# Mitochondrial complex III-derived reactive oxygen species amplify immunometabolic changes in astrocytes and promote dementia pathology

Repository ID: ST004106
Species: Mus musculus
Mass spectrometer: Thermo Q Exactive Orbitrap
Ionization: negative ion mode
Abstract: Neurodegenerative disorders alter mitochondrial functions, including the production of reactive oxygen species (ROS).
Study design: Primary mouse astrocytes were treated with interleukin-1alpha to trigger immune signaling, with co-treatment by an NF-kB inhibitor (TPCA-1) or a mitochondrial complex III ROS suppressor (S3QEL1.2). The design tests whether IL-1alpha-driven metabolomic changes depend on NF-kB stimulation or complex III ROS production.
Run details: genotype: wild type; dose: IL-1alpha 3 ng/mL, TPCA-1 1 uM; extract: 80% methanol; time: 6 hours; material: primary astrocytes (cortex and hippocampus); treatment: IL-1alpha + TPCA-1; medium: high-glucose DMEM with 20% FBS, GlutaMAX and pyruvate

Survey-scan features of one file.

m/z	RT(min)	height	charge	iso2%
294.065	2.01	5.9e4	-	-
281.078	2.01	4.7e4	-	-
794.577	2.01	4.5e4	-	-
291.209	2.01	4.0e4	-	-
314.216	2.01	3.8e4	-	-
795.551	2.01	3.7e4	-	-
321.243	2.01	3.7e4	-	-
127.076	2.01	3.5e4	-	-
138.056	2.01	3.4e4	-	-
251.201	2.03	3.6e5	1	-
249.186	2.03	3.1e5	1	-
319.228	2.03	1.3e5	1	-
279.160	2.03	1.1e5	-	-
447.134	2.03	1.1e5	-	-
295.069	2.03	8.1e4	-	-
399.220	2.03	5.4e4	-	-
337.236	2.03	4.9e4	-	-
269.131	2.03	4.6e4	-	-
127.001	2.03	3.8e4	-	-
552.273	2.03	3.6e4	-	-
195.139	2.05	1.6e5	-	-
293.212	2.05	6.0e4	-	-
281.142	2.05	5.8e4	-	-
247.170	2.05	5.4e4	-	-
235.170	2.05	5.3e4	-	-
760.568	2.05	4.1e4	-	-
215.033	2.05	3.2e4	-	-
283.079	2.05	3.1e4	-	-
269.212	2.07	3.3e5	1	-
156.912	2.07	1.9e5	-	-
277.144	2.07	1.3e5	-	-
339.181	2.07	1.2e5	-	-
353.048	2.07	1.1e5	-	-
626.346	2.07	5.0e4	-	-
225.133	2.07	4.8e4	-	-
451.273	2.07	3.1e4	-	-
101.036	2.07	3.0e4	-	-
122.025	2.09	3.6e5	-	-
299.259	2.09	2.5e5	1	-
277.181	2.09	2.2e5	1	-
